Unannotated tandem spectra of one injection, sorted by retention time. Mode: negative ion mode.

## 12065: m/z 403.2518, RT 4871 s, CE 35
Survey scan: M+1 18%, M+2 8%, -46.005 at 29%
219.2708 2
341.3586 45
351.4099 2
359.2523 100
361.2389 7
387.3612 63
389.3897 6

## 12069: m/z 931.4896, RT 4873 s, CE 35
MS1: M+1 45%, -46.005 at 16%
306.9920 46
349.2372 19
383.7741 10
483.0591 25
605.2101 50
639.0197 38
727.2578 44
794.4197 49
803.2951 38
812.2811 54
824.0165 13
846.0590 46
849.7729 29
864.2516 31
870.7703 19
876.4100 6
888.3338 35
900.3184 100
914.0914 49

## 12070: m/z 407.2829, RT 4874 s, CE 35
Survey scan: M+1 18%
311.0221 3
343.3033 11
361.2210 4
389.4112 100

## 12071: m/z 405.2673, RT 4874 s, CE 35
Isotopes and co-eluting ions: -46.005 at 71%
359.2303 100
361.4446 8
386.3165 2
387.4082 68
388.4383 5

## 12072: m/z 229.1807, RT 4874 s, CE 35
73.1056 5
109.0563 4
112.9583 4
139.0402 6
150.8739 3
161.0881 4
167.0022 24
169.1177 9
171.1976 50
174.0322 5
185.0984 31
201.0425 11
209.0843 14
211.1386 100
213.0404 10

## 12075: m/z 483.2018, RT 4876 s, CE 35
171.2172 5
188.2348 9
200.9626 5
223.1440 7
226.8962 16
250.9928 6
255.2875 100
273.0486 2
287.2000 4
301.8854 9
311.2623 25
335.0623 31
341.3412 9
351.2975 4
383.1995 3
387.3357 3
392.4621 4
395.0419 5
396.9184 2
399.1515 3
403.3624 4
411.3620 11
415.4641 7
421.3322 38
425.1414 4
427.8414 10
431.2359 3
436.8141 26
439.1563 26
446.4088 9
450.3865 5
451.0877 4
454.8667 14
464.4996 7
465.5156 44

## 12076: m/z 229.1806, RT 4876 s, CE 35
115.0849 4
130.0967 3
155.1970 2
167.1183 3
169.1052 15
171.0855 58
173.9876 5
180.8387 5
185.0551 28
187.0620 4
193.1977 11
209.0731 20
211.0944 100
212.2203 14
213.1071 8

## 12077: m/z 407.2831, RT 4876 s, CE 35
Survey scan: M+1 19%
343.2593 9
361.0779 3
389.3310 100

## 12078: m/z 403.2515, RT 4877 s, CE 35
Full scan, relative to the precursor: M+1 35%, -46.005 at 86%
150.9408 2
223.1185 2
315.2469 4
320.7779 2
341.3576 34
359.2809 100
361.2679 6
369.1711 3
387.3907 75
389.4166 9

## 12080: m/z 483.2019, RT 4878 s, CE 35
149.0974 3
153.0330 15
165.1715 12
227.0100 19
237.0979 4
241.0664 5
261.2308 9
275.0517 9
285.0798 8
297.2891 4
313.3466 6
325.3744 10
335.2830 78
339.4020 19
356.7516 22
371.9841 3
395.2395 11
396.8035 5
399.1940 28
410.3293 12
419.3882 4
425.4858 4
435.1082 7
436.6965 25
437.5349 8
438.2911 13
439.1079 11
447.1981 19
454.3799 8
455.1981 16
462.9723 4
465.2185 100
465.9114 6

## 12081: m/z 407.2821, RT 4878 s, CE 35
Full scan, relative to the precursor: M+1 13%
329.3630 2
343.3706 9
361.2029 4
389.3513 100

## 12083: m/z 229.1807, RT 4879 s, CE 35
92.8838 4
124.8938 3
129.0364 3
156.9957 5
169.0425 9
171.0203 17
173.9011 16
183.1543 56
185.0293 19
187.0438 3
201.1559 7
208.9692 14
211.1185 100
212.1009 4
213.0228 14

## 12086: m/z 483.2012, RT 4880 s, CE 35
152.9542 16
156.8741 5
164.7921 16
204.9844 20
219.1175 9
258.3110 11
292.2330 8
293.0798 29
301.3253 13
312.1679 13
320.2003 24
322.2977 5
327.1154 20
335.2217 100
337.1856 4
355.1573 30
375.2561 7
381.2758 5
390.4221 4
399.4080 21
403.3515 17
411.4935 13
414.7081 10
415.8478 5
419.1022 41
420.6508 16
421.5065 9
424.0479 10
435.0454 6
436.1973 34
437.3089 11
439.1716 78
439.8667 6
445.1231 20
464.4682 41
465.3726 75

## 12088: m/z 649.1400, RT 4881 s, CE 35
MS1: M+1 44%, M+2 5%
217.2205 3
241.9792 3
363.3447 4
391.2877 6
414.2342 2
447.2938 3
469.4201 3
504.0082 7
506.3751 8
563.6068 8
567.5767 2
570.3293 6
587.9521 12
590.6189 4
603.0803 18
604.0720 10
606.3529 100
608.4135 3
617.3798 8
630.8367 11
632.5687 5

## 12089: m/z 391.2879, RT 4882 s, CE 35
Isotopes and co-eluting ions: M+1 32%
211.0506 2
305.0051 3
327.3931 14
332.1297 2
345.1992 100
373.3441 40
374.2767 4
375.2149 2

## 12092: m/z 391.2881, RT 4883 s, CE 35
229.2567 4
344.7194 6
345.3251 100
347.0298 4
373.3567 41
375.3175 2

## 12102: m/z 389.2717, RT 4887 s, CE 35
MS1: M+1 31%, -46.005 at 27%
171.1643 5
205.0171 5
343.3318 4
345.2533 2
371.3372 100
372.3637 15
373.3553 13

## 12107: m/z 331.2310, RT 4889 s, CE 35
285.1458 5
287.2153 5
313.2395 100
315.3548 3

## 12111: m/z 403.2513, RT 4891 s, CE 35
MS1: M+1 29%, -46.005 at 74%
161.9898 6
207.1277 2
227.1945 3
241.2182 3
319.1034 2
320.0718 2
323.1691 3
329.3804 3
339.2347 90
357.2560 100
359.2306 5
369.4362 2
374.2583 8
383.0393 3
385.3146 50
387.4620 20

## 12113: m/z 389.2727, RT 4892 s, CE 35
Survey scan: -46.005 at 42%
171.1671 3
173.1598 2
205.1412 7
343.2946 6
371.3138 100
372.3365 13
373.3669 14

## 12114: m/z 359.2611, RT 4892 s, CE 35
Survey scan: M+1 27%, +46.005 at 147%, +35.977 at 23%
341.2697 100
343.3778 4

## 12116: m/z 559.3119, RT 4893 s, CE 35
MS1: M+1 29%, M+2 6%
236.1164 3
253.1838 2
254.1087 4
278.3008 41
434.9944 2
474.9312 5
514.1025 100
514.7119 4
541.5880 5

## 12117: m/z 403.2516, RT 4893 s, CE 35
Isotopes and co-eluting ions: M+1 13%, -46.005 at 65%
132.0110 3
149.1111 3
150.8773 3
152.8263 4
291.3121 3
339.3989 70
343.0604 2
351.7108 3
357.1562 100
371.3084 5

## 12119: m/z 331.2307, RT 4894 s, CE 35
285.1340 5
287.3259 8
313.3198 100

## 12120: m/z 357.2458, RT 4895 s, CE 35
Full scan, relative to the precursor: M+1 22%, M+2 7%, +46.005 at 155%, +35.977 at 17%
341.2390 100

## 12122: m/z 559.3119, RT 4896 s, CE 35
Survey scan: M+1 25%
253.1417 12
254.2442 4
277.3132 43
278.2618 49
454.4345 2
473.7873 3
476.5343 2
513.5646 20
514.2935 100
515.8818 3
542.2241 2

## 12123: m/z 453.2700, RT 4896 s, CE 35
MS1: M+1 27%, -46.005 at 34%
407.3698 100
435.1706 5

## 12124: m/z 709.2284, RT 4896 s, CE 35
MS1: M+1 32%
253.1126 2
321.3134 3
456.2780 6
471.2157 100
501.1756 4
515.1000 82
587.1386 3
604.6291 4
662.3386 6
665.4537 4
691.3036 18

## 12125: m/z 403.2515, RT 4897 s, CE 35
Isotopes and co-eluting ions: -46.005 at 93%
134.8561 3
150.9393 7
173.1086 2
205.0549 3
261.0878 6
289.0984 5
293.9658 2
311.3276 2
317.2804 3
323.3807 3
325.2282 3
339.2764 100
356.4326 5
357.1666 100
359.2353 3
367.2617 7
376.1940 3
384.7377 15
385.3941 44
387.3950 33
389.2163 6

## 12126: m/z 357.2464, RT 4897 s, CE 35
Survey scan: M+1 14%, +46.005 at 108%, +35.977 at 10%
340.2988 3
341.3186 100
343.3219 5

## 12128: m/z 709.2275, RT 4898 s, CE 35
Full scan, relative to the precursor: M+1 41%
456.2007 3
471.2744 100
515.1710 75
637.1599 3
681.2057 4
690.8005 3
691.5299 7

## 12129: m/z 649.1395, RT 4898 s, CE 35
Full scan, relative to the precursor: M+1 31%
238.1222 4
259.0505 4
279.1795 2
315.1598 2
318.2742 2
386.3231 2
437.4280 3
448.3378 2
557.4595 3
563.2733 8
565.0204 5
567.0642 4
581.3156 2
603.2199 4
604.1340 7
605.2802 100
607.1397 4
613.4544 3
616.3332 2
630.8391 3
631.5409 3

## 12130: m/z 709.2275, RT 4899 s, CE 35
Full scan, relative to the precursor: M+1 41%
254.2200 4
288.9957 4
307.3162 2
314.9115 2
337.1726 2
343.2072 3
351.1453 4
353.1602 3
354.2834 2
367.8265 4
386.1877 3
386.9587 2
429.0007 4
448.4483 2
457.2791 5
471.3101 69
472.2585 91
488.4412 3
502.0686 4
515.0771 72
516.1337 100
519.3480 4
540.2618 3
556.1686 2
581.6275 4
612.6719 3
635.4913 5
651.4018 3
663.9041 4
666.1330 4
691.5880 22
692.4246 5
694.0305 3

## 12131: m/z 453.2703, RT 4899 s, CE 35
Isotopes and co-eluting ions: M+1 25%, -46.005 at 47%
407.3085 100
435.1474 4

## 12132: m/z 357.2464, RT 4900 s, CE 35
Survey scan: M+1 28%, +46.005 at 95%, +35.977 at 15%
171.0505 2
201.1785 4
215.1707 3
229.2372 3
243.2786 5
257.1446 5
271.1850 3
285.3417 7
299.3308 6
313.2592 4
321.3101 3
323.3629 16
338.7814 6
339.4024 100
341.3235 11

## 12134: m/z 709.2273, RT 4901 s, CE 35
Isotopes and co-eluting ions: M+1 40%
456.3557 3
471.3515 100
515.0652 76
662.2596 2
686.4657 2
691.5221 4

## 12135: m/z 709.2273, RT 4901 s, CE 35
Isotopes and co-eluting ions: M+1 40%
471.2672 100
472.2595 47
515.0947 95
516.2240 37
619.4611 2
688.6691 2
691.6609 8
692.7702 5

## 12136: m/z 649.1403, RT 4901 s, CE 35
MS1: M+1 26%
270.2131 2
279.2250 5
307.2789 2
432.3032 2
435.1367 2
482.7086 3
536.1164 2
549.4379 3
551.4283 2
603.1340 8
605.3247 100
630.7858 7

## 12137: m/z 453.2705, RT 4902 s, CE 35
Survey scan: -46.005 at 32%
407.3688 100
435.1759 7

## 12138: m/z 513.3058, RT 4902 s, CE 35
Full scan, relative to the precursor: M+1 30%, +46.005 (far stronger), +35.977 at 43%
163.1408 9
235.1147 5
253.1162 10
257.2571 7
277.3416 100
305.1932 4
331.3741 5
335.1760 6
343.3770 7
349.2256 97
367.2488 19
381.0087 14
393.3978 2
397.2859 5
421.4200 13
450.8069 7
457.4223 7
467.1567 15
469.2048 38
475.1453 9
485.4595 10
494.3305 9
495.2830 24
496.4676 7

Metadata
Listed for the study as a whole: Petroselinum crispum, blank sample
Mass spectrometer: LTQ-FT (Thermo Fisher Scientific)
Sample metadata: tissue: shoot; treatment: cultivation shelf grown, 34S labeled; cultivar: Paramount; organism: Petroselinum crispum
Project: LC-MS analysis of parsley
